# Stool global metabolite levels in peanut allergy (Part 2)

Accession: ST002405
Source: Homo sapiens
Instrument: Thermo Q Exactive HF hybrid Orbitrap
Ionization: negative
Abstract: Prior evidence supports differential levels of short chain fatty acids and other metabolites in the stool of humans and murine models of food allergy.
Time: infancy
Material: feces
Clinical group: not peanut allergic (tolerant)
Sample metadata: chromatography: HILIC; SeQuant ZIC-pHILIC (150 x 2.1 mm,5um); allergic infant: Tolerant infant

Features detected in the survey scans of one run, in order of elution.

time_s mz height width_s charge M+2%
175 121.029 1.4e5 20 - -
175 623.381 1.1e5 16 1 -
175 426.195 8.1e4 13 - -
175 274.141 8.0e4 13 - -
175 511.273 7.8e4 21 - -
175 277.598 7.5e4 16 - -
175 342.265 7.1e4 12 - -
175 323.124 6.8e4 9 - -
175 129.055 6.2e4 25 - -
175 256.122 5.7e4 10 - -
175 91.039 5.5e4 23 - -
175 324.133 5.5e4 17 - -
175 292.667 5.4e4 13 - -
175 161.045 5.2e4 35 - -
175 107.875 5.1e4 20 - -
175 205.159 4.8e4 18 - -
177 293.176 2.4e5 13 - -
177 239.075 2.3e5 13 - -
177 199.170 2.3e5 13 - -
177 292.127 2.1e5 16 - -
177 411.184 1.9e5 13 - -
177 515.232 1.5e5 13 1 -
177 583.256 1.5e5 16 1 -
177 239.120 1.4e5 13 - -
177 348.178 1.3e5 13 - -
177 261.008 1.0e5 11 - -
177 275.646 8.8e4 6 - -
177 337.238 8.1e4 10 - -
177 115.075 7.5e4 15 - -
177 315.688 7.0e4 18 - -
177 243.197 6.5e4 13 - -
177 261.133 6.1e4 10 - -
177 291.196 5.2e4 13 - -
177 213.186 5.0e4 12 - -
177 272.136 4.9e4 18 - -
177 569.314 4.8e4 15 - -
177 225.307 4.6e4 11 - -
177 342.160 4.6e4 13 - -
179 249.115 2.1e5 15 2 -
179 309.207 1.8e5 16 - -
179 328.054 1.7e5 9 2 -
179 276.963 1.6e5 10 - -
179 285.144 1.0e5 13 - -
179 115.076 1.0e5 33 - -
179 357.183 1.0e5 18 - -
179 383.153 9.1e4 13 - -
179 307.627 9.0e4 15 - -
179 282.138 8.9e4 8 - -
179 415.216 8.6e4 13 - -
179 269.212 8.5e4 15 - -
179 276.157 7.9e4 15 - -
179 96.969 7.7e4 18 - -
179 335.223 7.2e4 13 - -
179 278.136 6.8e4 13 - -
179 319.191 6.5e4 9 - -
179 365.180 6.3e4 21 - -
179 333.207 6.3e4 10 - -
179 412.180 6.0e4 11 - -
179 423.075 6.0e4 16 - -
179 302.101 5.9e4 17 - -
179 655.406 5.7e4 20 - -
179 425.164 5.4e4 13 - -
179 279.530 5.3e4 12 - -
179 545.279 5.2e4 30 - -
179 404.188 4.7e4 9 - -
179 639.410 4.7e4 10 - -
179 283.192 4.4e4 18 - -
179 293.160 4.1e4 10 - -
180 429.195 2.4e5 18 1 -
180 427.179 2.3e5 15 1 -
180 265.108 1.9e5 13 - -
180 442.190 1.8e5 13 - -
180 455.247 1.8e5 16 1 -
180 415.281 1.6e5 15 1 -
180 286.091 1.6e5 15 - -
180 349.166 1.6e5 15 - -
180 224.096 1.5e5 15 2 -
180 283.146 1.0e5 20 - -
180 101.060 1.0e5 23 - -
180 111.019 7.9e4 33 - -
180 241.597 7.8e4 13 - -
180 326.147 7.8e4 11 - -
180 429.155 7.6e4 9 - -
180 96.958 7.6e4 15 - -
180 235.170 7.5e4 189 - -
180 309.643 7.1e4 13 - -
180 366.170 7.0e4 16 - -
180 267.586 7.0e4 15 - -
180 637.396 6.9e4 22 - -
180 359.162 6.7e4 9 - -
180 239.165 6.6e4 9 - -
180 301.673 6.4e4 15 - -
180 309.606 6.3e4 11 - -
180 610.367 6.1e4 25 - -
180 398.165 5.8e4 9 - -
180 455.354 5.8e4 22 - -
180 328.273 5.6e4 13 - -
180 340.086 5.4e4 8 - -
180 241.181 5.3e4 13 - -
180 284.136 5.2e4 11 - -
180 307.155 4.3e4 11 - -
180 135.044 4.3e4 27 - -
180 456.206 4.2e4 9 - -
180 385.179 4.0e4 8 - -
180 248.125 4.0e4 21 - -
181 171.139 1.7e5 18 - -
181 254.125 1.6e5 15 - -
181 296.616 1.3e5 10 2 -
181 653.390 1.1e5 18 1 -
181 232.112 1.0e5 15 - -
181 185.154 8.5e4 9 - -
181 116.071 7.7e4 16 - -
181 163.061 7.2e4 25 - -
181 253.615 6.8e4 11 - -
181 302.681 6.5e4 18 - -
181 362.157 6.5e4 11 - -
181 284.154 6.3e4 23 - -
181 287.093 6.2e4 10 - -
181 303.109 5.5e4 8 - -
181 451.216 5.5e4 17 - -
181 305.140 4.4e4 11 - -
181 370.134 3.8e4 23 - -
181 307.192 3.8e4 13 - -
183 342.657 1.7e5 16 2 -
183 226.176 1.6e5 10 1 -
183 228.117 1.4e5 15 - -
183 305.176 1.2e5 13 - -
183 206.078 1.1e5 13 - -
183 345.210 8.2e4 15 - -
183 187.134 7.7e4 10 - -
183 169.123 6.8e4 15 - -
183 496.274 6.6e4 15 - -
183 357.661 6.5e4 13 - -
183 554.315 6.1e4 15 - -
183 647.380 6.0e4 17 - -
183 314.681 5.7e4 17 - -
183 669.386 5.2e4 17 - -
183 274.022 5.2e4 10 - -
183 441.159 4.1e4 12 - -
183 519.144 4.1e4 13 - -
183 353.233 3.8e4 21 - -
185 307.119 2.3e5 13 1 -
185 293.140 1.1e5 15 - -
185 87.044 9.3e4 33 - -
185 261.115 7.6e4 16 - -
185 335.187 7.2e4 18 - -
185 384.149 6.6e4 10 - -
185 285.207 6.1e4 16 - -
185 411.160 5.9e4 16 - -
185 145.050 5.7e4 16 - -
185 447.312 5.6e4 26 - -
185 219.104 5.3e4 17 - -
185 338.071 5.1e4 15 - -
185 290.136 4.2e4 18 - -
185 373.275 4.1e4 15 - -
185 227.058 4.0e4 10 - -
187 556.331 6.0e4 13 - -
187 398.127 5.8e4 12 - -
187 232.077 4.7e4 15 - -
187 391.197 4.5e4 12 - -
187 495.333 4.0e4 18 - -
187 251.165 4.0e4 12 - -
187 91.039 3.8e4 10 - -
188 343.149 1.5e5 39 - -
188 349.002 1.5e5 15 - -
188 299.639 1.3e5 15 - -
188 471.348 1.1e5 16 1 -
188 335.649 1.1e5 12 - -
188 291.160 9.8e4 14 - -
188 498.289 9.3e4 15 1 -
188 264.138 7.2e4 32 - -
188 222.114 6.3e4 10 - -
188 285.596 6.2e4 13 - -
188 287.223 5.7e4 14 - -
188 593.369 5.7e4 20 - -
188 199.134 5.2e4 14 - -
188 342.141 4.7e4 10 - -
188 177.092 4.3e4 10 - -
188 191.107 4.2e4 9 - -
190 165.040 2.2e5 12 - -
190 286.145 2.0e5 17 1 -
190 257.082 1.9e5 13 - -
190 286.604 1.7e5 23 2 -
190 165.092 1.6e5 13 - -
190 288.610 1.4e5 18 2 -
190 392.081 1.4e5 12 - -
190 223.181 1.4e5 17 - -
190 216.106 1.3e5 13 - -
190 337.669 1.3e5 32 - -
190 248.096 1.2e5 12 - -
190 452.278 8.9e4 22 1 -
190 121.029 8.6e4 10 - -
190 173.118 7.3e4 13 - -
190 349.202 7.1e4 13 - -
190 290.116 7.0e4 24 - -
190 213.606 6.3e4 15 - -
190 300.130 5.8e4 20 - -
190 167.107 5.6e4 15 - -
190 431.210 5.3e4 13 - -
190 241.615 4.9e4 15 - -
190 356.676 4.4e4 32 - -
190 487.238 4.1e4 15 - -
190 285.182 4.1e4 17 - -
190 274.586 3.9e4 17 - -
192 275.149 2.1e5 21 2 -
192 185.111 1.6e5 13 - -
192 262.123 1.4e5 25 - -
192 199.007 9.5e4 10 - -
192 270.120 9.1e4 20 - -
192 375.185 5.7e4 8 - -
192 245.013 5.4e4 8 - -
192 103.998 3.8e4 25 - -
193 363.164 1.9e5 15 - -
193 274.604 1.8e5 15 2 -
193 185.118 1.4e5 22 - -
193 263.633 1.3e5 15 - -
193 187.088 1.2e5 18 - -
193 245.936 1.2e5 12 - -
193 275.023 8.5e4 13 - -
193 96.969 8.1e4 40 - -
193 282.147 7.7e4 12 - -
193 331.249 7.6e4 13 - -
193 253.570 7.6e4 10 - -
193 445.296 7.4e4 18 - -
193 389.406 7.4e4 13 - -
193 333.007 6.7e4 13 - -
193 325.685 6.3e4 16 - -
193 435.275 5.4e4 15 - -
193 883.510 4.5e4 15 1 -
193 209.118 4.2e4 16 - -
195 232.094 1.5e5 17 - -
195 230.997 1.2e5 25 - -
195 228.073 1.0e5 13 2 -
195 355.115 9.9e4 12 - -
195 261.631 9.7e4 21 - -
195 244.007 7.3e4 12 - -
195 182.009 6.6e4 13 - -
195 759.287 6.5e4 20 1 -
195 651.374 5.1e4 18 - -
195 457.153 4.9e4 12 - -
195 239.067 4.7e4 10 - -
195 340.049 4.6e4 12 - -
195 467.210 3.9e4 17 - -
197 327.218 1.4e5 20 - -
197 595.385 1.3e5 18 1 -
197 253.144 9.4e4 13 - -
197 484.128 9.1e4 13 - -
197 795.458 6.4e4 20 1 -
197 839.484 6.1e4 19 1 -
197 356.175 6.1e4 20 - -
197 344.190 5.0e4 12 - -
197 341.135 4.6e4 17 - -
197 310.657 4.2e4 10 - -
197 375.254 4.1e4 7 - -
197 223.109 3.9e4 12 - -
198 245.565 2.4e5 14 - -
198 307.112 1.2e5 13 - -
198 438.262 9.3e4 17 - -
198 607.349 7.4e4 17 - -
198 198.071 7.3e4 10 - -
198 751.432 6.9e4 13 1 -
198 200.129 6.6e4 10 - -
198 242.176 6.0e4 5 - -
198 273.128 5.7e4 13 - -
198 223.134 5.3e4 13 - -
198 379.212 5.1e4 22 - -
198 247.077 4.7e4 20 - -
198 213.092 4.7e4 8 - -
198 214.555 4.6e4 12 - -
200 192.066 9.3e4 10 - -
200 352.154 9.1e4 26 2 -
200 707.406 7.6e4 12 - -
200 237.113 7.0e4 16 - -
201 224.062 2.0e5 16 2 -
201 395.008 1.5e5 16 - -
201 234.171 9.5e4 8 - -
201 237.141 8.5e4 10 - -
201 231.553 8.3e4 10 - -
201 240.981 6.3e4 13 - -
201 261.612 6.2e4 14 - -
201 214.118 6.0e4 10 - -
201 370.096 5.9e4 9 - -
201 259.126 5.8e4 7 - -
201 234.546 5.8e4 9 - -
201 202.090 5.7e4 8 - -
201 595.348 5.0e4 10 - -
201 80.011 4.9e4 14 - -
201 413.239 4.7e4 11 - -
201 254.564 4.6e4 7 - -
201 293.151 4.6e4 10 - -
201 227.581 4.5e4 9 - -
203 363.165 1.9e5 27 2 -
203 277.156 1.7e5 12 - -
203 247.073 1.7e5 10 - -
203 449.327 1.6e5 16 1 -
203 463.306 1.3e5 16 - -
203 121.029 1.2e5 14 - -
203 230.013 1.1e5 10 - -
203 167.071 9.6e4 10 - -
203 257.129 9.3e4 7 - -
203 448.306 8.7e4 12 - -
203 269.176 8.3e4 12 - -
203 547.294 7.3e4 14 - -
203 623.344 5.6e4 14 - -
203 232.049 5.4e4 7 - -
203 495.296 5.0e4 9 - -
203 248.973 4.9e4 9 - -
203 204.981 4.5e4 7 - -
203 98.024 3.9e4 7 - -
205 129.091 2.1e5 11 - -
205 305.124 1.6e5 7 - -
205 199.026 1.6e5 10 - -
205 313.120 1.6e5 17 - -
205 435.311 1.5e5 9 - -
205 473.275 1.4e5 17 - -
205 300.112 1.3e5 11 - -
205 142.050 1.3e5 7 - -
205 403.249 9.8e4 20 1 -
205 247.126 9.0e4 11 - -
205 378.634 8.1e4 12 - -
205 363.218 7.8e4 9 - -
205 318.174 7.4e4 9 - -
205 213.055 5.3e4 9 - -
205 391.137 5.3e4 7 - -
205 331.191 5.1e4 7 - -
205 92.021 5.0e4 24 - -
205 234.962 4.6e4 5 - -
207 214.093 2.3e5 12 - -
207 171.102 1.8e5 18 - -
207 609.364 1.8e5 42 - -
207 451.343 1.5e5 12 - -
207 264.132 1.2e5 13 - -
207 145.086 1.1e5 8 - -
207 96.958 9.9e4 7 - -
207 111.019 9.6e4 23 - -
207 211.134 8.3e4 11 - -
207 255.113 8.2e4 9 - -
207 171.138 7.8e4 27 - -
209 263.140 2.2e5 8 - -
209 537.343 2.2e5 12 - -
209 941.509 2.2e5 10 - -
209 265.119 2.2e5 6 - -
209 199.024 2.1e5 17 - -
209 234.264 2.0e5 12 - -
209 241.099 2.0e5 14 - -
209 295.609 1.8e5 10 - -
209 465.322 1.5e5 11 - -
209 406.210 1.4e5 10 - -
209 301.119 1.2e5 12 - -
209 255.631 8.4e4 8 - -
209 77.942 5.7e4 19 - -
211 286.114 2.4e5 10 - -
211 223.126 2.1e5 6 - -
211 935.318 2.1e5 10 1 -
211 478.249 2.1e5 10 - -
211 249.113 2.0e5 6 - -
211 183.102 1.8e5 16 - -
211 245.139 1.8e5 14 - -
211 86.363 1.5e5 10 - -
211 267.124 1.3e5 14 - -
211 184.481 1.3e5 15 - -
211 70.696 9.8e4 6 - -
211 464.302 8.0e4 8 - -
211 107.878 7.9e4 13 - -
211 271.127 7.7e4 12 - -
211 127.075 7.3e4 12 - -
211 261.631 7.3e4 12 - -
211 96.223 7.2e4 20 - -
211 481.317 6.9e4 15 - -
211 121.785 6.8e4 17 - -
211 345.228 5.6e4 17 - -
211 354.098 5.2e4 13 - -
211 273.170 5.1e4 10 - -
211 77.795 4.4e4 19 - -
211 70.696 4.3e4 15 - -
211 220.138 3.9e4 14 - -
213 303.171 2.3e5 6 - -
213 215.065 2.2e5 8 - -
213 165.091 2.1e5 14 - -
213 509.275 2.0e5 8 - -
213 343.212 2.0e5 14 - -
213 625.359 2.0e5 10 - -
213 69.005 2.0e5 9 - -
213 367.082 2.0e5 6 - -
213 157.086 1.9e5 10 - -
213 361.104 1.9e5 10 - -
213 269.139 1.9e5 16 - -
213 466.148 1.9e5 10 - -
213 353.162 1.9e5 12 - -
213 317.114 1.9e5 10 - -
213 464.182 1.6e5 11 - -
213 114.935 1.6e5 12 - -
213 775.283 1.5e5 8 - -
213 138.055 1.5e5 10 - -
213 255.160 1.4e5 20 - -
213 432.242 1.1e5 6 - -
213 107.876 1.1e5 17 - -
213 114.055 9.2e4 22 - -
213 421.259 7.8e4 24 - -
213 107.881 7.3e4 8 - -
